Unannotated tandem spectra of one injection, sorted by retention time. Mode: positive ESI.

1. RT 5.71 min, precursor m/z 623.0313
331.944=0.112
393.964=0.222
413.970=0.142
415.966=0.138
455.983=0.209
475.990=0.217
477.986=0.374
540.004=1.000
558.015=0.321
623.032=0.944

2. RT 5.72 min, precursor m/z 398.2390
297.263=0.049
340.351=0.033
398.237=1.000

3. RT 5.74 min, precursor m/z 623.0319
331.944=0.122
393.963=0.233
413.971=0.149
415.966=0.128
455.983=0.204
475.990=0.226
477.985=0.371
540.004=1.000
558.016=0.356
623.032=0.925

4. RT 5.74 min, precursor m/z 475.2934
251.032=0.945
252.036=0.179
269.043=0.021
307.098=1.000
308.102=0.198
309.104=0.028
363.163=0.646
364.166=0.184
419.225=0.043

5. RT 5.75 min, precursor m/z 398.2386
130.974=0.057
283.251=0.053
398.237=1.000

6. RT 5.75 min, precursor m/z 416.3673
88.042=0.061
114.064=0.094
119.058=0.072
132.076=0.773
133.079=0.060
150.089=0.140
228.962=0.049
311.284=1.000
312.286=0.351
416.368=0.260

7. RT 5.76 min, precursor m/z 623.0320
393.964=0.207
413.971=0.114
415.966=0.127
455.983=0.188
475.990=0.192
477.985=0.359
540.004=1.000
541.007=0.113
558.015=0.366
623.031=0.984

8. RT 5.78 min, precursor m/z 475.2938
225.026=0.041
251.032=1.000
252.035=0.172
299.043=0.059
307.098=0.909
308.102=0.156
363.164=0.681
364.166=0.188
473.309=0.037

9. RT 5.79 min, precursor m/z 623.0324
331.944=0.116
393.965=0.224
413.971=0.129
415.966=0.149
455.982=0.180
475.991=0.215
477.986=0.385
540.004=1.000
558.014=0.337
623.032=0.981

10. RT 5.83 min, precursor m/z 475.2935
174.993=0.026
251.032=1.000
252.035=0.155
253.039=0.026
307.098=0.979
308.104=0.144
309.100=0.038
363.163=0.675
364.167=0.151
419.229=0.035

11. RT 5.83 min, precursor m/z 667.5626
115.058=1.000
116.044=0.121
237.203=0.113
333.278=0.128
351.291=0.429
352.282=0.240
369.305=0.455
370.303=0.155
495.436=0.132
667.563=0.423

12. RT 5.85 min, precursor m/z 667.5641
115.058=1.000
116.043=0.159
159.053=0.093
333.280=0.155
351.290=0.498
352.275=0.218
353.280=0.108
369.303=0.383
387.317=0.103
667.565=0.388

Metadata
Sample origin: Staphylococcus sp.
Instrument: impact HD
Study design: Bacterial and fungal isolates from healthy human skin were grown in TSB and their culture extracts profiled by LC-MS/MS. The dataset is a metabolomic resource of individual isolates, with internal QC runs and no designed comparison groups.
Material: culture extract of skin isolate
Setting: human skin isolate
Medium: TSB
Extract: SPE HLB, 100% MeOH elution
Project: Human Skin Microbiome Isolates
Repository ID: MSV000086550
